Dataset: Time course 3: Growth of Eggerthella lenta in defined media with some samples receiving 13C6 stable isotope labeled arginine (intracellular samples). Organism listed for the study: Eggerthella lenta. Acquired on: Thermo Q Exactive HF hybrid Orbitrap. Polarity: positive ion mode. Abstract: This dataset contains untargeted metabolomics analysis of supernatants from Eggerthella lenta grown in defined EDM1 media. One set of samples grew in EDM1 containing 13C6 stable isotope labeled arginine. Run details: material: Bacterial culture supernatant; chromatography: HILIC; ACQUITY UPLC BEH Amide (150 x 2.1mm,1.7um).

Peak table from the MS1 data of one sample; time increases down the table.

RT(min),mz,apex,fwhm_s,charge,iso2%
6.72,277.9653,2.4e4,3,-,-
6.73,70.0652,2.0e5,3,-,-
6.73,196.1180,5.0e4,6,-,-
6.73,186.9565,3.7e4,12,-,-
6.76,214.0529,6.2e4,3,-,-
6.76,198.2363,2.3e4,12,-,-
6.77,215.1047,7.6e4,7,-,-
6.77,260.9754,5.8e4,51,-,-
6.77,218.1534,3.5e4,8,-,-
6.77,181.9881,2.2e4,13,-,-
6.78,214.1292,4.5e4,8,-,-
6.78,132.1214,2.5e4,42,-,-
6.79,494.8125,1.9e5,4,-,-
6.79,198.1769,1.9e5,5,-,-
6.79,513.8190,4.6e4,8,-,-
6.79,492.8175,4.5e4,5,-,-
6.79,209.0923,3.9e4,49,-,-
6.79,215.0774,3.8e4,14,-,-
6.80,214.0638,1.3e5,16,-,-
6.80,216.0742,5.7e4,6,-,-
6.81,122.0813,1.2e5,28,-,-
6.81,158.0206,5.2e4,5,-,-
6.81,106.0499,3.9e4,5,-,-
6.81,69.0700,2.3e4,25,-,-
6.81,145.9856,2.2e4,23,-,-
6.83,70.0653,2.5e5,8,1,-
6.83,95.0492,2.0e5,23,-,-
6.83,215.1049,8.9e4,9,-,-
6.83,198.1959,4.2e4,9,-,-
6.83,118.0700,2.6e4,14,-,-
6.83,167.1542,2.4e4,22,-,-
6.84,209.1020,1.7e5,4,-,-
6.84,74.0601,1.5e5,7,-,-
6.84,231.0841,1.2e5,3,-,-
6.84,132.1044,8.0e4,16,-,-
6.84,402.2009,5.6e4,3,-,-
6.84,214.1338,5.3e4,7,-,-
6.84,214.0434,4.2e4,14,-,-
6.84,290.9166,2.9e4,9,-,-
6.84,164.1072,2.3e4,6,-,-
6.84,73.0890,2.3e4,4,-,-
6.84,116.0728,2.2e4,7,-,-
6.85,214.0551,7.8e4,7,-,-
6.85,214.1264,4.7e4,8,-,-
6.85,252.0454,3.7e4,5,-,-
6.86,214.3113,3.3e4,10,-,-
6.86,277.9654,2.5e4,8,-,-
6.87,214.0287,1.9e5,3,-,-
6.87,158.0239,1.3e5,3,-,-
6.87,196.1802,1.2e5,20,-,-
6.87,60.0558,9.6e4,35,-,-
6.87,214.1190,8.0e4,6,-,-
6.87,213.2077,6.9e4,5,-,-
6.87,214.9772,6.6e4,4,-,-
6.87,197.1678,6.1e4,15,-,-
6.87,196.2212,5.0e4,20,-,-
6.87,239.1495,3.1e4,5,-,-
6.87,274.2742,3.1e4,6,-,-
6.87,462.1473,3.0e4,38,-,-
6.87,174.1129,2.9e4,97,-,-
6.87,225.2056,2.4e4,5,-,-
6.87,180.1502,2.2e4,6,-,-
6.87,562.3442,2.2e4,16,-,-
6.88,120.1035,2.1e5,35,-,-
6.88,74.0601,1.3e5,9,-,-
6.88,139.0504,7.8e4,36,-,-
6.88,196.1836,6.6e4,11,-,-
6.88,196.1530,4.8e4,7,-,-
6.88,219.0482,4.4e4,25,-,-
6.88,223.0545,2.8e4,7,-,-
6.88,89.1073,2.8e4,41,-,-
6.88,113.9638,2.5e4,34,-,-
6.91,215.0807,7.1e4,5,-,-
6.94,97.9688,2.2e4,21,-,-
6.95,214.0567,9.1e4,16,-,-
6.96,214.0706,2.1e5,11,-,-
6.96,214.1120,2.0e5,7,-,-
6.96,196.1531,4.2e4,13,-,-
6.96,168.1382,2.2e4,12,-,-
6.97,215.1047,7.6e4,6,-,-
6.97,198.1955,3.8e4,6,-,-
6.97,155.1545,2.3e4,10,-,-
6.98,198.1769,2.0e5,12,-,-
6.98,196.1489,3.9e4,20,-,-
6.99,87.0918,2.5e5,13,-,-
6.99,60.0446,1.8e5,9,-,-
6.99,288.1965,2.4e4,19,-,-
6.99,176.9528,2.3e4,29,-,-
7.01,236.9388,1.5e5,44,-,-
7.01,218.0843,2.6e4,19,-,-
7.02,169.0610,4.0e4,46,-,-
7.02,218.2121,2.4e4,8,-,-
7.02,217.0824,2.3e4,11,-,-
7.02,172.0973,2.2e4,23,-,-
7.02,103.1230,2.2e4,7,-,-
7.03,208.1813,3.3e4,26,-,-
7.03,140.9971,2.4e4,4,-,-
7.04,119.0856,5.5e4,7,-,-
7.04,158.0208,4.2e4,7,-,-
7.04,174.9571,4.2e4,29,-,-
7.04,215.0352,3.8e4,31,-,-
7.05,70.0652,2.6e5,10,-,-
7.05,130.0864,2.2e5,99,-,-
7.05,95.0492,1.7e5,10,-,-
7.05,104.0707,1.6e5,57,-,-
7.05,122.0813,1.4e5,45,-,-
7.05,209.0923,3.3e4,24,-,-
7.05,118.0699,3.0e4,8,-,-
7.05,143.0897,2.7e4,42,-,-
7.05,157.0195,2.5e4,10,-,-
7.05,388.3426,2.5e4,4,-,-
7.06,120.1035,2.4e5,12,-,-
7.06,198.1769,1.8e5,7,-,-
7.06,86.0601,1.3e5,40,-,-
7.06,102.0914,9.1e4,89,-,-
7.06,83.0604,8.6e4,15,-,-
7.06,214.1266,3.9e4,6,-,-
7.06,214.2114,3.7e4,27,-,-
7.06,252.0454,3.0e4,9,-,-
7.06,195.3984,2.5e4,6,-,-
7.06,121.0689,2.5e4,3,-,-
7.06,146.1178,2.4e4,18,-,-
7.06,230.9502,2.4e4,7,-,-
7.06,154.1228,2.2e4,16,-,-
7.07,158.0198,4.8e4,19,-,-
7.07,216.0734,4.3e4,14,-,-
7.07,78.0422,4.3e4,11,-,-
7.07,303.8842,4.1e4,60,-,-
7.07,215.0771,3.7e4,7,-,-
7.07,277.9653,2.4e4,11,-,-
7.08,214.0599,6.6e4,14,-,-
7.08,254.9493,5.1e4,49,-,-
7.09,197.1676,7.0e4,9,-,-
7.09,74.0983,3.9e4,17,-,-
7.10,84.0808,1.1e5,3,-,-
7.10,214.1391,5.6e4,4,-,-
7.10,214.0444,4.0e4,6,-,-
7.11,214.9767,8.3e4,13,-,-
7.11,213.2082,8.0e4,13,-,-
7.11,207.1416,5.6e4,6,-,-
7.12,214.0359,1.1e5,5,-,-
7.14,118.0884,4.7e4,9,-,-
7.15,61.0398,1.6e5,7,-,-
7.15,74.0601,1.5e5,6,-,-
7.15,100.1122,1.5e5,29,-,-
7.15,215.0773,5.2e4,7,-,-
7.15,213.8694,3.4e4,6,-,-
7.15,196.1494,3.2e4,7,-,-
7.15,159.0263,3.2e4,4,-,-
7.15,274.2743,2.9e4,10,-,-
7.15,239.1495,2.8e4,14,-,-
7.16,60.0446,1.8e5,9,-,-
7.16,231.1109,9.7e4,15,-,-
7.16,196.2186,4.1e4,18,-,-
7.16,141.9836,2.2e4,27,-,-
7.17,213.2137,9.5e4,6,-,-
7.17,158.0349,4.0e4,8,-,-
7.17,142.0976,3.8e4,13,-,-
7.17,145.9547,2.5e4,8,-,-
7.18,88.0758,1.9e5,18,-,-
7.18,198.1769,1.5e5,21,-,-
7.18,105.0700,1.3e5,29,-,-
7.18,62.0603,1.3e5,13,-,-
7.18,214.9715,9.8e4,7,-,-
7.18,143.9591,5.2e4,17,-,-
7.18,132.1078,4.0e4,33,-,-
7.18,213.1240,2.9e4,10,-,-
7.18,88.0506,2.4e4,7,-,-
7.19,87.0918,2.0e5,6,-,-
7.19,83.0604,8.2e4,22,-,-
7.19,139.0504,8.1e4,9,-,-
7.19,112.0506,3.3e4,7,-,-
7.19,106.0499,3.0e4,12,-,-
7.19,206.0668,2.9e4,31,-,-
7.19,69.0448,2.8e4,14,-,-
7.19,160.1161,2.7e4,11,-,-
7.19,131.0857,2.4e4,8,-,-
7.19,218.2120,2.4e4,6,-,-
7.19,217.0825,2.2e4,6,-,-
7.20,74.0786,2.2e4,28,-,-
7.21,95.0492,1.8e5,11,-,-
7.22,470.8121,8.6e4,18,-,-
7.22,212.9398,7.5e4,37,-,-
7.22,140.9971,2.8e4,10,-,-
7.22,179.0643,2.6e4,32,-,-
7.22,230.9502,2.5e4,7,-,-
7.23,159.0266,3.7e4,9,-,-
7.23,214.3121,3.1e4,8,-,-
7.25,119.0856,4.8e4,17,-,-
7.25,530.8454,3.0e4,12,-,-
7.25,215.1570,2.4e4,9,-,-
7.25,123.0553,2.4e4,8,-,-
7.26,155.0816,2.2e4,15,-,-
7.28,187.0580,1.5e5,4,-,-
7.29,78.0422,3.5e4,8,-,-
7.29,213.9707,2.6e4,7,-,-
7.30,214.0292,1.8e5,8,-,-
7.30,214.1395,3.5e4,4,-,-
7.31,215.0807,7.8e4,8,-,-
7.31,214.0413,4.8e4,9,-,-
7.31,132.0961,2.7e4,6,-,-
7.33,139.0503,4.9e4,4,-,-
7.33,230.9502,2.9e4,15,-,-
7.33,75.0553,2.5e4,61,-,-
7.35,196.1548,4.9e4,21,-,-
7.35,196.2202,3.8e4,19,-,-
7.35,104.1071,2.4e4,13,-,-
7.35,72.0821,2.2e4,10,-,-
7.36,90.0551,2.2e5,14,-,-
7.36,84.0809,1.4e5,7,-,-
7.36,263.8998,6.6e4,35,-,-
7.36,213.2072,5.3e4,14,-,-
7.36,487.8393,4.3e4,25,-,-
7.36,196.1878,3.3e4,3,-,-
7.36,138.0551,3.3e4,8,-,-
7.37,214.1190,5.7e4,16,-,-
7.37,132.1078,3.1e4,19,-,-
7.37,160.9856,2.4e4,21,-,-
7.38,214.0559,4.3e4,10,-,-
7.39,197.1682,4.8e4,13,-,-
7.39,133.0992,2.2e4,28,-,-
7.41,86.0601,1.4e5,16,-,-
7.41,215.0807,5.0e4,4,-,-
7.41,213.8682,2.4e4,8,-,-
7.42,104.0707,1.7e5,10,-,-
7.42,87.0918,1.6e5,16,-,-
7.42,60.0446,1.6e5,8,-,-
7.42,84.0809,1.6e5,4,-,-
7.42,89.0710,4.6e4,51,-,-
7.42,78.0423,3.3e4,3,-,-
7.42,215.0343,3.0e4,19,-,-
7.43,214.1438,1.2e5,8,-,-
7.43,158.0194,3.8e4,3,-,-
7.43,213.1240,2.5e4,10,-,-
7.45,95.0492,1.5e5,4,-,-
7.45,86.0601,1.3e5,11,-,-
7.45,231.1108,9.0e4,7,-,-
7.47,64.0160,1.1e5,21,-,-
7.49,136.0758,1.5e5,53,-,-
7.49,107.9669,7.7e4,23,-,-
7.49,214.0601,5.9e4,3,-,-
7.49,214.1261,3.7e4,3,-,-
7.49,132.1075,3.5e4,7,-,-
7.50,197.1682,3.6e4,4,-,-
7.51,84.0809,1.5e5,5,-,-
7.52,95.0492,1.5e5,3,-,-
7.52,198.1768,1.1e5,5,-,-
7.52,132.1044,5.6e4,10,-,-
7.53,61.0398,1.4e5,4,-,-
7.53,90.9767,7.6e4,13,-,-
7.53,119.0855,3.5e4,3,-,-
7.54,70.0653,2.5e5,10,-,-
7.55,74.0984,2.9e4,11,-,-
7.55,86.0985,2.4e4,12,-,-
7.57,381.8702,4.8e4,30,-,-
7.57,159.0266,3.4e4,21,-,-
7.58,214.0672,1.5e5,3,-,-
7.58,331.8873,4.1e4,15,-,-
7.58,480.7871,2.4e4,17,-,-
7.59,104.0707,1.7e5,20,-,-
7.59,84.0809,1.7e5,8,-,-
7.59,60.0446,1.4e5,8,-,-
7.59,61.0398,1.4e5,8,-,-
7.59,64.0159,1.3e5,4,-,-
7.59,99.0917,4.2e4,30,-,-
7.59,230.0853,3.7e4,43,-,-
7.59,160.1332,2.2e4,8,-,-
7.59,89.0420,2.2e4,8,-,-
7.60,90.0550,1.8e5,3,-,-
7.60,74.0601,1.2e5,10,-,-
7.60,80.9479,6.1e4,28,-,-
7.60,109.0761,3.1e4,40,-,-
7.61,238.0681,2.2e4,5,-,-
7.63,353.8691,4.4e4,9,-,-
7.63,198.9562,2.5e4,13,-,-
7.63,303.8926,2.4e4,14,-,-
7.65,421.8570,2.9e4,8,-,-
7.65,146.1369,2.9e4,29,-,-
7.66,70.0652,2.6e5,5,-,-
7.66,242.9262,3.0e4,7,-,-
7.67,60.0446,1.5e5,5,-,-
7.67,239.1494,2.5e4,6,-,-
7.67,144.1211,2.3e4,36,-,-
7.68,214.0637,1.3e5,3,-,-
7.68,162.1125,9.2e4,7,-,-
7.68,220.1676,3.3e4,15,-,-
7.68,447.9049,3.0e4,6,-,-
7.68,141.0658,2.8e4,20,-,-
7.68,140.0683,2.2e4,8,-,-
7.69,214.1370,5.0e4,6,-,-
7.69,349.8922,4.3e4,10,-,-
7.69,196.1517,3.8e4,10,-,-
7.69,146.0924,3.2e4,8,-,-
7.70,214.1087,2.6e5,8,1,-
7.70,294.9391,2.1e5,6,-,-
7.70,64.0160,2.1e5,9,-,-
7.70,136.0758,1.6e5,16,-,-
7.70,86.0601,1.4e5,9,-,-
7.70,105.0448,1.3e5,9,-,-
7.70,216.0734,3.8e4,4,-,-
7.70,634.8776,3.7e4,5,-,-
7.70,95.0604,3.4e4,21,-,-
7.70,442.8702,2.4e4,5,-,-
7.70,117.1387,2.3e4,23,-,-
7.70,101.0710,2.3e4,32,-,-
7.70,160.0970,2.2e4,17,-,-
7.70,103.1230,2.2e4,17,-,-
7.72,90.0550,2.5e5,6,-,-
7.72,430.9141,2.4e5,5,-,-
7.72,498.9015,1.2e5,5,-,-
7.72,566.8894,8.6e4,4,-,-
7.72,218.1520,6.9e4,11,-,-
7.72,214.0534,5.3e4,3,-,-
7.72,379.9169,3.5e4,7,-,-
7.72,252.0454,3.5e4,11,-,-
7.72,352.8982,3.0e4,6,-,-
7.72,702.8651,2.8e4,5,-,-
7.72,106.0496,2.5e4,4,-,-
7.73,515.8920,2.3e4,5,-,-
7.74,214.0297,2.1e5,5,-,-
7.74,60.0446,1.9e5,3,-,-
7.74,374.8830,2.9e4,7,-,-
7.74,210.1848,2.4e4,12,-,-
7.74,217.0824,2.3e4,13,-,-
7.75,70.0652,2.6e5,5,-,-
7.75,74.0601,1.3e5,11,-,-
7.75,243.9424,1.1e5,13,-,-
7.75,216.9230,1.0e5,11,-,-
7.75,306.8947,7.2e4,11,-,-
7.75,196.1836,6.6e4,17,-,-
7.75,119.0856,5.3e4,8,-,-
7.75,197.1670,4.9e4,9,-,-
7.75,219.0479,4.4e4,9,-,-
7.75,311.9294,4.2e4,5,-,-
7.75,184.8894,4.1e4,13,-,-
7.75,218.9200,4.1e4,16,-,-
7.75,139.0501,3.9e4,11,-,-
7.75,196.1864,3.8e4,7,-,-
7.75,174.1129,3.0e4,23,-,-
7.75,165.9909,2.8e4,10,-,-
7.76,95.0492,2.0e5,14,-,-
7.76,214.1155,1.2e5,11,-,-
7.76,132.1079,4.1e4,9,-,-
7.76,133.9826,4.0e4,4,-,-
7.76,206.0668,3.1e4,3,-,-
7.76,117.0658,2.7e4,6,-,-
7.77,538.8002,3.6e4,20,-,-
7.78,60.0446,2.3e5,6,-,-
7.78,86.0601,1.5e5,4,-,-
7.78,125.0711,8.7e4,42,-,-
7.78,470.8122,6.5e4,10,-,-
7.78,274.2742,3.5e4,8,-,-
7.78,208.1805,3.3e4,23,-,-
7.78,133.0991,2.5e4,18,-,-
7.78,106.0497,2.4e4,4,-,-
7.78,196.9436,2.3e4,11,-,-
7.79,61.0398,2.2e5,8,-,-
7.79,198.1769,2.2e5,14,-,-
7.79,214.1438,2.1e5,7,-,-
7.79,87.0917,1.7e5,13,-,-
7.79,214.9721,1.3e5,9,-,-
7.79,381.8701,6.4e4,38,-,-
7.79,196.1204,5.6e4,15,-,-
7.79,182.0819,2.2e4,16,-,-
7.80,95.0492,2.3e5,6,-,-
7.80,100.1122,1.5e5,32,-,-
7.80,214.1190,9.3e4,6,-,-
7.80,197.1677,8.2e4,18,-,-
7.80,214.0566,6.6e4,18,-,-
7.80,219.0481,6.3e4,40,-,-
7.80,144.0809,2.5e4,17,-,-
7.81,74.0601,1.4e5,7,-,-
7.81,80.9479,7.8e4,34,-,-
7.81,238.9076,6.7e4,88,-,-
7.81,119.0856,6.1e4,9,-,-
7.81,175.9541,3.2e4,13,-,-
7.82,214.0634,1.1e5,6,-,-
7.82,214.2048,3.9e4,27,-,-
7.82,217.0826,2.5e4,7,-,-
7.83,105.0448,1.7e5,14,-,-
7.83,104.0707,1.6e5,22,-,-
7.83,218.1525,6.0e4,11,-,-
7.83,78.0422,4.1e4,14,-,-
7.83,214.0157,3.5e4,3,-,-
7.83,118.1226,2.2e4,14,-,-
7.84,214.0286,1.6e5,4,-,-
7.84,196.2205,5.9e4,24,-,-
7.84,200.0749,4.6e4,17,-,-
7.86,494.8122,1.7e5,7,-,-
7.86,162.9071,8.0e4,13,-,-
7.86,216.0734,4.7e4,9,-,-
7.86,139.0501,3.8e4,7,-,-
7.86,303.8842,3.6e4,33,-,-
7.86,134.1062,2.7e4,8,-,-
7.86,121.0690,2.2e4,5,-,-
7.87,214.0671,2.0e5,15,-,-
7.87,196.1554,9.6e4,32,-,-
7.87,215.0774,4.6e4,9,-,-
7.87,213.1239,2.9e4,6,-,-
7.87,91.0417,2.4e4,26,-,-
